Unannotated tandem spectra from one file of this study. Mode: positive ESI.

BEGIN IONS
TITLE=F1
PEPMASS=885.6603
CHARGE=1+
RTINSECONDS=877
885.6549 100
101.0613 75
101.0645 52
216.9231 46
256.2384 46
245.1821 39
101.0597 38
389.2875 38
173.1227 37
173.1165 36
318.8689 36
461.3509 33
750.5386 32
885.6643 32
481.3134 31
173.1581 30
101.0629 29
245.1747 27
END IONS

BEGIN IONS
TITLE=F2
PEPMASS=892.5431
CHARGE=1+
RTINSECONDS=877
133.0870 100
892.5485 57
133.0888 55
892.5532 49
133.0651 43
388.2811 41
115.1142 39
892.5391 36
173.1539 35
872.9046 34
131.0892 34
189.0943 32
177.1210 31
622.3701 31
101.0979 29
106.0754 27
147.0823 23
892.5344 23
END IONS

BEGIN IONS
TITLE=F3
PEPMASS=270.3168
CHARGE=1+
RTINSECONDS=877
270.3192 100
270.3166 38
186.2238 2
186.2260 1
186.2217 1
END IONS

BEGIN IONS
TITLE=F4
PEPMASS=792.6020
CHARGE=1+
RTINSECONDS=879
130.1609 100
130.1627 49
130.1591 46
792.6083 15
131.1652 8
132.1680 5
129.1029 5
128.0833 4
128.1459 4
137.0576 4
131.1634 4
792.6039 3
131.1688 3
284.2701 3
790.6208 3
131.1616 3
END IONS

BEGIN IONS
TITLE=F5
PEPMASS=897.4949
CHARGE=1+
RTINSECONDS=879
897.5031 100
897.5079 89
897.4937 55
897.4842 52
897.4890 47
897.4984 37
103.0777 31
127.1496 19
133.0870 14
131.1091 14
127.1514 13
893.5544 12
396.2778 11
619.3973 11
893.4930 11
895.9273 11
892.5485 11
760.3634 10
END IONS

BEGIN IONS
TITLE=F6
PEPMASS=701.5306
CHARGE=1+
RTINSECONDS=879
701.5399 100
701.5273 65
319.2302 23
123.1193 23
95.0976 20
END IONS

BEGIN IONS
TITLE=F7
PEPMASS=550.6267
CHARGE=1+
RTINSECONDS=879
550.6316 100
550.6279 49
550.6353 37
550.5945 5
END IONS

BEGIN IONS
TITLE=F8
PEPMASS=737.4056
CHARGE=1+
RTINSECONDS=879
737.4053 100
737.4095 42
737.4010 35
737.4138 22
156.0758 19
737.3967 19
142.0870 16
140.0804 15
160.0712 15
199.0975 15
131.0729 14
117.0962 13
169.1967 12
199.0953 11
186.0901 10
735.4712 9
679.3958 9
735.4969 9
END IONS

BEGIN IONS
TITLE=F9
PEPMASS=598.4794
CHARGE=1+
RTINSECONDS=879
200.2408 100
200.2386 37
200.2430 32
200.2363 14
116.1440 11
342.3401 11
201.2439 10
116.1423 7
580.4908 6
201.0444 3
END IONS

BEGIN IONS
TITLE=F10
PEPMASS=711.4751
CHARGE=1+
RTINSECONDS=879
711.4821 100
709.8307 68
103.0761 48
697.4691 48
484.0526 43
693.4476 42
702.5155 41
117.0928 40
337.2424 40
175.1350 40
402.2836 39
285.8683 37
705.1483 37
709.8350 35
177.1168 33
692.1373 33
711.4737 33
693.4517 32
END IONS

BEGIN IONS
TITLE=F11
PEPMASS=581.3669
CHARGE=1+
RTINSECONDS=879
581.3668 100
581.3630 52
581.3706 34
581.3592 27
581.3745 25
361.1943 5
463.2672 5
101.0613 5
223.1158 5
579.3986 5
170.0983 4
200.1089 3
373.1974 3
579.4176 2
141.0528 1
END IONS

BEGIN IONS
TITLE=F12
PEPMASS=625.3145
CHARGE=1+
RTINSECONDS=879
625.3146 100
625.3107 78
625.3225 58
625.3185 54
623.3798 15
403.2763 14
313.3117 13
541.9960 8
END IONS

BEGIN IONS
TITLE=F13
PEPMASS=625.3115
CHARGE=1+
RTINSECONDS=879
625.3146 100
625.3107 39
625.3185 39
305.2166 24
620.4438 12
266.8541 11
426.3083 11
423.3215 11
321.2521 11
272.2036 10
551.8893 10
324.8935 10
285.8657 10
307.2381 10
203.1696 9
214.1553 9
214.1623 9
301.2238 9
END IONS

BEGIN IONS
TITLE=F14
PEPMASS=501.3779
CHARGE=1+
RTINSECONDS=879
102.1269 100
102.1301 64
501.3837 58
501.3766 50
367.2562 27
102.0918 23
400.2545 19
101.0724 18
486.3640 17
483.3749 14
485.3503 14
359.2089 9
170.9980 8
415.2741 7
END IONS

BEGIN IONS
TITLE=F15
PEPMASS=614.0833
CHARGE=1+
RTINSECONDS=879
614.0875 100
297.8735 79
614.0836 77
323.8973 53
206.1447 46
284.7419 42
402.9622 42
612.4360 41
222.1609 40
291.1992 40
292.2303 39
612.4204 39
284.7366 38
485.0162 36
215.1625 35
261.1770 35
231.1871 33
487.4344 33
END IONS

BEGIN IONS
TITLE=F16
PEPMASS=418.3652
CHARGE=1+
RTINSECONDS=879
418.3648 100
418.3681 65
418.3616 48
418.3713 48
389.2719 17
350.3096 15
102.0902 13
END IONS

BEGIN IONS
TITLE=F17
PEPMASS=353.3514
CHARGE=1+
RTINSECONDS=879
353.3567 100
353.3537 57
97.1022 30
353.3507 26
END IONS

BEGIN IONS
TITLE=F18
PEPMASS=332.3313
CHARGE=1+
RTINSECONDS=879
332.3357 100
332.3329 28
332.3300 20
240.2705 2
END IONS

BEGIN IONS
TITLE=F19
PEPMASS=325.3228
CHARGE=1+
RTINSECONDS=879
325.3238 100
325.3209 28
253.2899 23
167.1556 22
325.3266 18
325.3181 12
END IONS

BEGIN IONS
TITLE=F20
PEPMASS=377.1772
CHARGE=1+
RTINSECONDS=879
377.1828 100
377.1797 48
118.9728 21
END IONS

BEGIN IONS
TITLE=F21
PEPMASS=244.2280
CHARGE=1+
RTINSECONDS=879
244.2279 100
172.1137 66
172.1116 38
173.1206 26
244.2304 25
172.1157 24
198.2244 22
108.0901 16
158.0960 16
158.1000 16
145.0902 16
173.1144 15
107.0755 15
160.1152 15
228.1743 15
144.0812 14
198.2266 13
144.0831 13
END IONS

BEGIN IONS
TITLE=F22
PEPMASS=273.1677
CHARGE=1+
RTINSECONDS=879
273.1717 100
273.1691 45
273.1665 22
272.1384 6
272.1592 5
272.1514 5
272.9732 3
END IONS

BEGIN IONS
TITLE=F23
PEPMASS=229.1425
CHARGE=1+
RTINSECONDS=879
229.1445 100
229.1421 95
229.1397 27
104.0475 5
END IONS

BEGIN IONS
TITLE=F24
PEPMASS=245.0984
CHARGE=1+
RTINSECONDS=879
178.0139 100
194.8813 32
END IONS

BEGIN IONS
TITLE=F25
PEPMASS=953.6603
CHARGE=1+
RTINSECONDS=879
115.1142 100
953.6602 85
951.1779 61
115.1125 61
951.6799 56
101.0597 55
951.6848 49
103.0761 45
103.0777 42
117.0928 42
115.0752 41
99.0805 39
115.1159 39
951.1876 36
97.0649 35
867.3342 34
97.1038 32
101.1010 31
END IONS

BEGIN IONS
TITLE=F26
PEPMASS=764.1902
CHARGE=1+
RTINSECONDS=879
115.1142 100
764.1941 89
764.1985 56
115.1125 49
99.0821 44
764.1898 42
133.0870 38
624.4929 33
101.0979 32
509.8227 28
748.9722 28
END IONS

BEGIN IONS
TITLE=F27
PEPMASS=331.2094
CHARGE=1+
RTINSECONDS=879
331.2132 100
331.2103 50
331.2074 34
177.0874 13
271.1174 10
177.0138 10
267.1148 9
195.0048 6
END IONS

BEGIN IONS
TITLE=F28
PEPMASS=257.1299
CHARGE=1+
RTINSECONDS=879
257.1271 100
229.0703 66
END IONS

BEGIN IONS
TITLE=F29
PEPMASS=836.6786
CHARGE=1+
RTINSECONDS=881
836.6889 100
836.6797 68
173.0811 66
173.0832 50
255.2377 29
256.2410 24
173.0853 22
834.6652 22
700.3308 21
499.4465 19
227.1990 15
538.3087 15
836.6843 14
218.9247 14
770.5635 14
283.2692 10
834.5875 10
834.7610 9
END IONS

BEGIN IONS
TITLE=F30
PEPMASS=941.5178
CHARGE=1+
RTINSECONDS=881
941.5281 100
941.5184 35
939.5992 28
117.0911 19
133.0888 14
698.0702 10
459.4114 7
765.4265 7
END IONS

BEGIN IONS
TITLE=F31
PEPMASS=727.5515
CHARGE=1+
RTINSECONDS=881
727.5471 100
727.5557 83
685.4352 81
685.4477 53
686.4451 26
686.4327 20
559.5223 17
216.1186 16
157.0882 15
660.5603 10
688.9191 7
687.4474 6
293.2144 3
END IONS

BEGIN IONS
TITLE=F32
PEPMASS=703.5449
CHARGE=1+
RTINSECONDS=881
703.5463 100
701.5316 42
703.5378 40
701.4144 21
409.3315 16
701.6027 15
141.0566 14
633.5331 14
635.5115 13
447.4024 12
END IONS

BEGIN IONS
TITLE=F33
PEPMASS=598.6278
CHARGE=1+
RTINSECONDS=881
598.6316 100
598.6354 67
598.6277 44
598.6238 17
296.3264 8
507.5702 5
END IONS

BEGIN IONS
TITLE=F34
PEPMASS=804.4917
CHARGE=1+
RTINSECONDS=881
804.4912 100
804.4957 70
133.0888 53
243.1770 50
804.5002 49
105.0703 48
115.1142 48
115.1125 39
802.9008 39
117.0928 35
475.3481 32
231.1991 31
467.8464 29
804.4867 28
804.4822 28
782.8066 28
330.7417 27
103.0745 27
END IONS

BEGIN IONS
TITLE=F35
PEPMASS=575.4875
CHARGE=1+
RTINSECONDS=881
575.4949 100
575.4911 60
575.4873 34
575.4835 16
434.3593 12
389.3748 11
332.2579 8
130.9680 7
307.2852 6
573.5782 6
418.3616 5
573.5404 5
END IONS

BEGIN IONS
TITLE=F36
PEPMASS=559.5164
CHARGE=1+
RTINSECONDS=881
559.5223 100
102.1285 2
100.1135 1
END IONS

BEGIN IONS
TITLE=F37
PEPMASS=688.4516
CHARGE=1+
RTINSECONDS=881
686.4493 100
686.4451 77
686.4534 76
686.4617 72
673.0141 51
117.0962 48
686.7888 48
282.1772 48
117.0945 47
231.1895 42
686.4700 42
420.3064 41
686.1305 40
103.0745 40
686.6977 40
272.2010 39
688.4505 39
534.3818 38
END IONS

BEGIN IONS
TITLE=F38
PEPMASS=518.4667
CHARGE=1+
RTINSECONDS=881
518.4689 100
518.4725 48
211.1825 15
95.0838 11
111.0893 10
459.3098 10
111.0943 9
241.2292 8
198.1532 8
199.1577 7
198.1488 6
211.1848 6
134.0989 4
199.1533 3
END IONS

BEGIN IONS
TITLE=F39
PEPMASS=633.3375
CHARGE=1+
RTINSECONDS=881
633.3463 100
633.3343 59
633.3383 44
633.3423 41
633.3303 27
186.0901 18
509.2912 15
111.0443 14
183.1036 13
127.0391 12
171.0642 12
126.0649 12
171.0621 11
626.3978 11
487.2321 11
115.0786 11
163.0823 10
631.4229 10
END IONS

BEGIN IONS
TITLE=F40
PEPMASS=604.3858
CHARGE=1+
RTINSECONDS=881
177.1316 100
604.3831 63
263.1677 51
121.0658 50
531.2958 49
604.3948 39
163.0762 36
207.1010 33
264.1684 30
178.1341 21
475.2344 20
602.3995 19
207.1101 15
602.4500 13
167.0698 13
532.3016 13
477.2449 12
545.1978 12
END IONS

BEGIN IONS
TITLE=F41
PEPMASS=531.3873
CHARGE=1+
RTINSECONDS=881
531.3868 100
531.3904 89
531.3941 67
100.1135 55
133.0925 54
529.4252 48
121.0676 46
529.3670 46
470.2764 40
531.3832 38
122.0694 35
515.3682 31
515.3503 25
531.3795 20
516.3660 18
END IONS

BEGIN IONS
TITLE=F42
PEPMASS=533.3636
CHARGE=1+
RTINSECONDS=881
533.3667 100
533.3704 75
533.3630 31
99.0475 8
100.1167 7
110.1038 6
399.2530 5
314.3027 5
207.1033 5
319.1878 4
531.3904 3
531.3467 3
END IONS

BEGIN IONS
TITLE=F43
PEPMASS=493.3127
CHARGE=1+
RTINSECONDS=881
493.3169 100
493.3099 54
493.3134 29
155.0961 9
98.0326 8
141.0547 8
331.1700 7
427.1146 7
200.0999 7
182.9647 6
173.1185 6
114.0586 6
171.0662 5
425.2159 4
356.1455 4
END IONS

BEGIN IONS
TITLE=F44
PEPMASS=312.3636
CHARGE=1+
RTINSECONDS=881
312.3642 100
312.3670 68
312.3698 33
312.3726 21
312.3363 6
312.2162 2
END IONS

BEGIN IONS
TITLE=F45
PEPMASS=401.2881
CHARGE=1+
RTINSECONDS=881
401.2890 100
401.2922 64
401.2858 24
199.0774 10
301.1882 6
199.0730 4
397.0677 1
256.9852 1
END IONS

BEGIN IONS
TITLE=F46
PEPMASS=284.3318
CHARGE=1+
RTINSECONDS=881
284.3341 100
284.3315 83
284.3288 21
268.3016 3
END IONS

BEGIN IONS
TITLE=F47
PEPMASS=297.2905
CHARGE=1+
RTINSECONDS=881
297.2928 100
186.2238 55
114.1295 31
END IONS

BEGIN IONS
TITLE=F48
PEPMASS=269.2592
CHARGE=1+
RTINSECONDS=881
186.2238 100
114.1279 30
102.1301 25
184.2065 23
111.1209 12
97.1022 11
125.1334 9
100.1151 9
113.1323 9
184.2130 9
269.2602 9
226.2544 4
END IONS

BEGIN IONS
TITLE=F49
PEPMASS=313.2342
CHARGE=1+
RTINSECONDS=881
313.2362 100
313.2390 72
313.2418 25
313.2726 5
312.2329 4
312.9426 4
313.1830 4
313.1747 3
END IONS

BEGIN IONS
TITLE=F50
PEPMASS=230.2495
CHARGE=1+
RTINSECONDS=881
230.2509 100
230.2485 32
230.2461 31
230.2533 23
212.2448 9
212.2402 8
END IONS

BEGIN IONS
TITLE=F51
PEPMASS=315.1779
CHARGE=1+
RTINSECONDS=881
315.1802 100
315.1774 39
267.1794 8
227.1323 6
187.0096 5
178.9745 5
177.9254 5
273.0777 5
198.0198 5
248.9801 3
187.0247 2
189.0139 1
END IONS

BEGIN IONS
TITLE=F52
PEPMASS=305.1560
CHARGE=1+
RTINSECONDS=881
164.9198 100
238.9569 60
END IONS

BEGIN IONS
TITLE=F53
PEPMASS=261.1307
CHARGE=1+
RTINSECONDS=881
261.1361 100
261.1336 37
261.1310 33
260.1335 11
END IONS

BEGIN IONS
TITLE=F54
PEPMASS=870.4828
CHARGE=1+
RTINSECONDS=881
870.4832 100
169.0508 42
839.2140 42
868.2606 36
848.8965 35
115.1125 31
99.0821 27
805.4103 27
173.1539 24
787.2298 20
199.0997 20
116.1150 19
END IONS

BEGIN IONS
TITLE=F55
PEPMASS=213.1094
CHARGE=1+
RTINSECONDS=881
132.0699 100
213.1114 88
113.0718 62
175.1099 62
134.0861 24
END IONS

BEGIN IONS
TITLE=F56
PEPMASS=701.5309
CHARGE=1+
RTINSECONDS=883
701.5316 100
183.1763 39
101.0597 23
96.0911 22
683.6285 17
300.2674 16
455.3390 4
END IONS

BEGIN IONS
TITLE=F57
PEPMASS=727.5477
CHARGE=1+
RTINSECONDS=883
685.4352 100
685.4435 61
686.4410 50
687.4433 50
685.4477 49
686.4285 46
685.4394 41
576.5075 32
685.4518 27
727.5514 23
454.3280 20
686.4244 20
687.4474 18
593.4503 15
689.5829 10
470.3380 9
727.5471 9
95.0838 4
END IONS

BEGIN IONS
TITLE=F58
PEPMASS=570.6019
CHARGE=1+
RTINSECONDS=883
570.6036 100
478.5369 14
268.3068 12
END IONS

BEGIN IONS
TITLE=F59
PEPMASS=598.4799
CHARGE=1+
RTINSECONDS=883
200.2386 100
200.2408 88
201.2416 28
200.2363 21
200.2430 20
200.2453 17
201.2349 9
201.2461 7
201.2483 6
97.0695 5
596.5186 5
292.1952 4
113.1373 3
361.2364 3
579.4899 3
580.4870 3
470.3243 3
560.2888 3
END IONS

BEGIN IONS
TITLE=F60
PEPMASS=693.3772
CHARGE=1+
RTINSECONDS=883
693.3768 100
398.0351 69
693.3727 54
693.3810 50
112.0541 42
118.1245 41
142.0587 28
156.0778 28
496.2625 28
693.3851 22
693.3685 18
128.0475 16
199.1376 15
142.0870 10
END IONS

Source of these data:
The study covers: Penicillium atramentosum, Vibrio cholerae O1 biovar El Tor
Mass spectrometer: timsTOF fleX
Preparation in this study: LC-TIMS-MS/MS and MALDI-TIMS-qTOF imaging on a timsTOF fleX; samples at 1 mg/mL in methanol.
Method: timsTOF fleX
Study: TIMSCONVERT Raw Data LC-TIMS-MS/MS MALDI-TIMS-qTOF-DD MAALDI-TIMS-qTOF-IMS
